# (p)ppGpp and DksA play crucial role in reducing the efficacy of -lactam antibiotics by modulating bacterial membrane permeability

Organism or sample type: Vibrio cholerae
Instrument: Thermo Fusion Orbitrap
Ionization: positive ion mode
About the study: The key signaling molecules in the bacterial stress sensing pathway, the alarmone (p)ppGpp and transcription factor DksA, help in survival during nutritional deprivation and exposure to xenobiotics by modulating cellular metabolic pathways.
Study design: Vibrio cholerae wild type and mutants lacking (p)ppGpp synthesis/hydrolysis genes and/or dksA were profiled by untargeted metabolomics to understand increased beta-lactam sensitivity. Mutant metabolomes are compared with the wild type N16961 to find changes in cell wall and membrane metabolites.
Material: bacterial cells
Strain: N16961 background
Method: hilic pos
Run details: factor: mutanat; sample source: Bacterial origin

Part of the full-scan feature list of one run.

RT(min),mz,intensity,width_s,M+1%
8.07,252.863,5.1e3,30,-
8.07,566.638,5.0e3,34,-
8.07,466.682,4.8e3,37,-
8.10,434.313,7.6e3,82,-
8.10,236.831,6.7e3,50,-
8.10,556.703,5.1e3,25,-
8.10,86.060,5.0e3,129,-
8.13,226.821,1.6e4,319,-
8.13,72.081,7.5e3,64,-
8.13,122.089,6.4e3,390,-
8.13,426.681,6.1e3,41,-
8.13,209.154,4.8e3,23,-
8.13,227.223,4.6e3,41,-
8.16,376.260,1.8e4,140,-
8.16,235.190,5.3e3,122,-
8.16,668.592,4.9e3,19,-
8.16,528.682,4.8e3,35,-
8.19,174.896,2.1e4,46,-
8.19,360.709,7.2e3,85,-
8.19,195.123,6.4e3,39,-
8.19,198.876,4.7e3,62,-
8.22,298.814,1.4e4,286,-
8.22,137.046,8.8e3,156,-
8.22,332.811,8.0e3,193,-
8.22,366.731,7.5e3,175,-
8.22,346.740,7.1e3,80,-
8.22,358.712,5.9e3,30,-
8.22,113.071,5.3e3,71,-
8.22,592.661,4.9e3,53,-
8.22,312.762,4.7e3,23,-
8.25,344.743,8.2e3,126,-
8.25,330.766,5.8e3,60,-
8.25,433.242,5.3e3,80,-
8.25,351.330,4.9e3,158,-
8.25,300.812,4.8e3,37,-
8.25,336.788,4.6e3,82,-
8.28,74.097,3.7e4,421,-
8.28,290.800,1.7e4,353,-
8.28,473.265,6.4e3,94,-
8.28,608.636,4.8e3,23,-
8.28,197.154,4.6e3,21,-
8.31,289.141,6.3e3,181,-
8.31,315.212,5.3e3,25,-
8.34,304.743,7.6e3,90,-
8.34,195.122,6.0e3,25,-
8.34,468.679,5.7e3,106,-
8.34,530.679,5.5e3,28,-
8.34,482.656,5.4e3,21,-
8.34,314.845,5.2e3,23,-
8.34,434.642,5.1e3,30,-
8.34,444.652,4.7e3,37,-
8.37,384.696,1.3e4,325,-
8.37,270.810,1.1e4,69,-
8.37,133.097,9.5e3,16,-
8.37,594.659,5.9e3,46,-
8.40,116.071,1.3e4,53,-
8.40,172.851,6.3e3,305,-
8.40,378.675,5.9e3,183,-
8.40,306.740,5.1e3,110,-
8.40,288.225,4.9e3,19,-
8.40,508.679,4.7e3,39,-
8.43,306.787,5.6e3,106,-
8.43,334.809,5.4e3,18,-
8.43,542.611,5.2e3,83,-
8.43,377.263,5.1e3,135,-
8.43,460.627,4.7e3,16,-
8.46,250.865,1.0e4,53,-
8.46,370.720,6.9e3,64,-
8.46,282.279,6.0e3,378,-
8.48,276.253,8.5e3,122,-
8.48,115.087,8.2e3,43,-
8.48,262.978,5.2e3,237,-
8.51,130.086,4.8e4,12,-
8.51,102.091,4.2e4,18,-
8.51,212.852,2.5e4,239,-
8.51,128.071,1.6e4,16,-
8.51,280.983,1.3e4,12,-
8.51,296.957,1.1e4,12,-
8.51,207.051,6.0e3,11,-
8.51,204.226,5.7e3,89,-
8.51,223.025,5.5e3,14,-
8.54,84.081,2.7e4,18,-
8.54,99.092,1.1e4,14,-
8.54,356.913,7.4e3,12,-
8.54,248.186,5.4e3,34,-
8.54,336.949,4.9e3,9,-
8.57,354.916,7.6e3,12,-
8.57,520.629,5.4e3,34,-
8.57,442.655,5.1e3,85,-
8.57,282.981,4.7e3,9,-
8.60,118.086,1.6e4,747,-
8.60,146.092,5.0e3,14,-
8.60,530.679,4.8e3,73,-
8.60,75.055,4.7e3,11,-
8.60,306.272,4.6e3,11,-
8.63,130.098,5.1e4,12,-
8.63,127.098,2.5e4,14,-
8.63,70.065,1.1e4,18,-
8.63,112.087,1.0e4,11,-
8.63,195.123,7.4e3,20,-
8.63,232.166,6.0e3,7,-
8.63,129.102,5.8e3,122,-
8.63,310.311,4.8e3,37,-
8.66,132.102,9.8e3,154,-
8.66,213.075,8.3e3,11,-
8.69,174.896,2.1e4,140,-
8.69,312.761,4.6e3,80,-
8.72,251.981,4.8e3,261,-
8.75,139.112,3.9e4,160,-
8.75,546.653,7.2e3,243,-
8.75,315.212,6.3e3,156,-
8.75,185.154,5.0e3,73,-
8.75,371.101,4.6e3,43,-
8.78,308.767,1.8e4,424,-
8.81,222.112,7.5e3,97,-
8.84,458.629,7.9e3,154,-
8.84,214.850,6.9e3,174,-
8.84,324.711,4.9e3,41,-
8.87,421.323,6.6e3,11,-
8.87,155.143,5.2e3,82,-
8.87,254.836,5.0e3,19,-
8.90,223.096,4.7e3,14,-
8.93,232.842,1.3e4,34,-
8.93,195.123,8.0e3,28,-
8.93,158.096,7.7e3,122,-
8.96,171.138,6.3e3,156,-
8.96,102.055,4.7e3,135,-
8.99,124.024,6.9e3,92,-
9.02,149.023,3.1e4,103,-
9.02,608.636,4.8e3,27,-
9.02,104.079,4.7e3,80,-
9.05,360.717,7.8e3,168,-
9.05,584.609,6.6e3,46,-
9.08,165.051,3.4e4,484,-
9.08,406.744,6.9e3,230,-
9.08,394.347,5.8e3,170,-
9.11,228.818,1.3e4,181,-
9.11,486.650,4.7e3,21,-
9.13,410.720,7.4e3,206,-
9.16,610.633,7.3e3,151,-
9.16,176.093,6.2e3,165,-
9.16,494.606,4.6e3,53,-
9.19,297.229,1.3e4,14,-
9.19,408.723,7.5e3,188,-
9.22,274.246,5.8e3,119,-
9.22,300.812,4.9e3,97,-
9.28,115.095,4.4e4,119,-
9.31,364.733,9.7e3,103,-
9.31,195.123,8.7e3,58,-
9.31,113.071,5.8e3,57,-
9.31,538.163,4.8e3,39,-
9.34,263.249,9.6e3,32,-
9.34,98.071,6.1e3,149,-
9.34,433.242,5.8e3,58,-
9.34,534.703,5.3e3,19,-
9.37,360.978,6.6e3,147,-
9.37,466.681,4.7e3,28,-
9.43,372.746,9.7e3,234,-
9.43,136.076,5.7e3,145,-
9.43,132.150,5.3e3,23,-
9.43,167.048,5.3e3,298,-
9.49,242.284,7.6e3,113,-
9.49,372.319,5.3e3,236,-
9.49,554.706,4.6e3,32,-
9.52,510.677,5.6e3,218,-
9.55,86.097,4.6e3,21,-
9.58,324.711,5.1e3,25,-
9.61,380.707,6.5e3,103,-
9.61,452.718,4.9e3,12,-
9.61,331.045,4.8e3,41,-
9.64,434.650,4.8e3,80,-
9.64,398.644,4.6e3,78,-
9.70,114.066,5.5e3,43,-
9.70,534.703,4.7e3,25,-
9.73,444.652,4.7e3,66,-
9.73,474.603,4.6e3,43,-
9.75,450.721,6.4e3,73,-
9.75,548.651,4.8e3,28,-
9.78,277.265,2.2e4,307,-
9.78,142.035,1.2e4,694,-
9.78,460.626,6.5e3,110,-
9.78,562.627,5.6e3,53,-
9.78,380.672,5.1e3,67,-
9.81,382.699,1.1e4,147,-
9.81,306.272,4.7e3,67,-
9.84,374.744,6.8e3,126,-
9.87,450.616,5.4e3,27,-
9.87,141.005,4.8e3,113,-
9.90,456.631,5.3e3,57,-
9.90,558.585,5.2e3,101,-
9.93,314.788,1.0e4,371,-
9.93,668.592,5.0e3,48,-
9.96,371.101,4.7e3,34,-
9.99,263.249,8.1e3,48,-
9.99,362.714,6.6e3,174,-
10.02,94.930,5.0e4,152,-
10.02,175.133,1.1e4,239,-
10.02,390.718,5.0e3,12,-
10.05,596.703,5.3e3,240,-
10.05,392.288,4.8e3,37,-
10.08,420.673,6.3e3,156,-
10.08,328.736,5.9e3,236,-
10.08,213.207,4.6e3,14,-
10.11,290.277,6.7e3,220,-
10.11,482.655,5.5e3,106,-
10.14,83.061,9.8e3,195,-
10.17,611.185,5.9e3,83,-
10.17,408.741,5.0e3,66,-
10.17,658.542,4.6e3,27,-
10.20,388.720,6.2e3,126,-
10.20,468.582,5.9e3,131,-
10.23,195.122,8.4e3,23,-
10.23,117.139,4.6e3,53,-
10.26,250.808,1.6e4,596,-
10.26,374.686,7.0e3,160,-
10.26,113.071,5.7e3,103,-
10.29,350.764,9.6e3,126,-
10.29,125.107,5.7e3,140,-
10.29,314.845,5.0e3,12,-
10.32,252.863,5.4e3,151,-
10.35,120.966,4.6e3,28,-
10.38,484.653,6.6e3,296,-
10.38,221.138,6.1e3,50,-
10.38,544.656,5.6e3,73,-
10.38,127.087,4.6e3,25,-
10.40,334.790,7.4e3,225,-
10.40,155.143,4.6e3,41,-
10.43,584.609,5.5e3,50,-
10.43,236.831,5.1e3,194,-
10.49,392.658,6.5e3,193,-
10.49,476.601,5.0e3,50,-
10.52,286.784,9.5e3,227,-
10.52,376.788,5.5e3,250,-
10.52,115.050,4.7e3,28,-
10.58,178.873,3.5e4,797,-
10.58,610.184,1.1e4,225,-
10.58,588.651,7.3e3,154,-
10.61,538.162,5.2e3,140,-
10.61,320.280,4.7e3,12,-
10.67,684.566,5.4e3,201,-
10.70,386.694,7.2e3,30,-
10.73,181.028,5.3e4,245,-
10.73,276.253,9.0e3,103,-
10.76,195.123,8.3e3,44,-
10.76,246.790,5.2e3,350,-
10.79,204.226,5.6e3,176,-
10.79,473.265,5.1e3,50,-
10.79,176.093,5.0e3,18,-
10.79,371.101,4.9e3,34,-
10.85,94.930,5.1e4,149,-
10.85,442.655,5.6e3,103,-
10.85,586.654,4.9e3,69,-
10.85,312.762,4.8e3,73,-
10.88,288.782,6.4e3,227,-
10.88,158.996,5.1e3,46,-
10.88,213.207,4.6e3,21,-
10.91,308.772,8.1e3,124,-
10.91,534.703,5.3e3,146,-
10.91,213.185,5.0e3,117,-
10.94,310.820,6.0e3,27,-
10.94,536.603,5.3e3,55,-
10.94,289.141,4.9e3,23,-
10.97,398.644,4.6e3,46,-
11.00,378.681,6.3e3,225,-
11.05,203.081,9.2e3,14,-
11.05,572.677,6.1e3,433,-
11.08,508.679,5.2e3,224,-
11.08,179.128,4.8e3,66,-
11.08,472.577,4.6e3,123,-
11.11,684.203,5.8e3,107,-
11.14,125.107,5.5e3,46,-
11.17,398.673,9.7e3,364,-
11.17,584.609,5.3e3,146,-
11.23,85.101,2.5e4,767,-
11.23,474.603,4.7e3,110,-
11.26,306.774,1.3e4,523,-
11.26,392.652,4.8e3,250,-
11.26,118.069,4.7e3,62,-
11.26,235.190,4.6e3,11,-
11.29,114.893,5.5e4,248,-
11.29,420.673,5.0e3,23,-
11.35,203.223,3.4e4,286,-
11.35,390.718,6.5e3,163,-
11.35,129.102,5.2e3,94,-
11.38,304.748,7.2e3,493,-
11.41,414.618,4.7e3,82,-
11.44,255.243,7.5e3,37,-
11.44,98.071,5.7e3,311,-
11.47,421.322,6.3e3,30,-
11.47,227.201,5.7e3,224,-
11.50,340.686,6.6e3,394,-
11.50,392.288,5.0e3,67,-
11.50,500.627,4.7e3,69,-
11.53,456.632,4.8e3,23,-
11.56,562.627,6.8e3,101,-
11.56,200.894,4.9e3,119,-
11.56,269.248,4.9e3,53,-
11.56,114.066,4.9e3,149,-
11.59,71.086,1.4e4,341,-
11.59,175.133,1.1e4,98,-
11.61,203.081,1.0e4,16,-
11.64,203.085,1.1e4,16,-
11.64,400.670,1.1e4,305,-
11.64,436.647,5.7e3,220,-
11.64,542.514,4.7e3,12,-
11.67,209.154,5.5e3,101,-
11.70,294.291,4.7e3,21,-
11.73,352.762,7.5e3,472,-
11.73,560.630,5.4e3,12,-
11.79,268.104,5.8e3,713,-
11.79,406.744,5.7e3,7,-
11.79,570.680,5.5e3,217,-
11.79,460.626,4.7e3,78,-
11.82,168.123,4.7e3,39,-
11.85,382.705,5.2e3,128,-
11.88,248.781,6.8e3,57,-
11.91,195.123,8.9e3,57,-
11.94,199.133,4.6e3,20,-
12.00,312.761,4.8e3,46,-
12.00,176.093,4.7e3,32,-
12.03,225.196,1.0e4,545,-
12.03,289.141,5.3e3,103,-
12.06,146.165,1.2e4,378,-
12.06,685.203,5.2e3,16,-
12.06,586.654,5.2e3,39,-
12.06,125.107,4.8e3,203,-
12.09,227.175,6.1e3,248,-
12.12,115.095,4.7e4,190,-
12.12,195.122,8.4e3,14,-
12.12,143.107,4.9e3,107,-
12.15,174.112,4.9e3,7,-
12.15,408.741,4.8e3,78,-
12.18,608.635,5.3e3,119,-
12.18,421.322,5.0e3,43,-
12.18,612.677,4.6e3,48,-
12.18,344.743,4.6e3,69,-
12.21,426.694,8.5e3,170,-
12.21,284.779,5.3e3,55,-
12.21,392.288,5.2e3,20,-
12.24,276.832,7.2e3,119,-
12.27,332.162,4.6e3,71,-
12.36,149.023,4.0e4,206,-
12.36,558.585,6.1e3,154,-
12.36,292.854,4.8e3,25,-
12.39,484.556,6.2e3,100,-
12.39,129.102,5.4e3,103,-
12.42,252.806,8.4e3,179,-
12.42,442.655,4.6e3,18,-
12.45,139.050,9.2e3,180,-
12.45,252.863,5.1e3,126,-
12.51,452.718,4.8e3,28,-
12.54,203.085,1.3e4,112,-
12.54,195.123,8.9e3,23,-
12.54,360.709,5.3e3,37,-
12.54,315.212,4.7e3,48,-
12.56,139.112,4.9e4,147,-
12.56,158.013,4.3e4,255,-
12.56,169.037,4.6e3,62,-
12.59,306.264,6.1e3,241,-
12.59,378.681,5.3e3,69,-
12.62,276.253,1.0e4,39,-
12.65,253.216,5.3e3,20,-
12.68,195.122,7.3e3,18,-
12.71,125.096,7.4e3,11,-
12.71,474.603,4.7e3,103,-
12.71,235.190,4.6e3,43,-
12.74,482.656,5.0e3,66,-
12.77,174.160,2.9e4,64,-
12.80,277.265,2.2e4,442,-
12.80,406.744,5.3e3,43,-
12.83,195.123,8.6e3,12,-
12.86,136.062,3.1e4,463,-
12.86,424.697,7.8e3,227,-
12.86,532.562,5.1e3,21,-
12.86,408.741,4.8e3,39,-
12.89,536.603,5.5e3,27,-
12.89,280.276,4.7e3,48,-
12.92,141.005,6.1e3,154,-
12.92,169.037,5.3e3,197,-
12.98,484.556,5.6e3,80,-
12.98,326.851,5.4e3,160,-
13.01,368.862,5.9e3,155,-
13.04,195.123,8.3e3,11,-
13.04,118.094,8.1e3,87,-
13.04,372.319,5.4e3,164,-
13.10,382.705,4.9e3,43,-
13.10,298.221,4.8e3,110,-
13.13,102.055,5.4e3,232,-
13.13,360.709,4.7e3,55,-
13.13,452.718,4.6e3,14,-
13.13,436.647,4.6e3,46,-
13.19,175.133,1.0e4,34,-
13.22,263.249,9.4e3,14,-
13.22,402.668,6.9e3,37,-
13.25,181.028,5.5e4,252,-
13.25,274.246,5.9e3,149,-
13.25,508.679,5.7e3,57,-
13.27,195.123,8.7e3,13,-
13.31,203.081,2.4e4,7,-
13.31,484.076,5.2e3,34,-
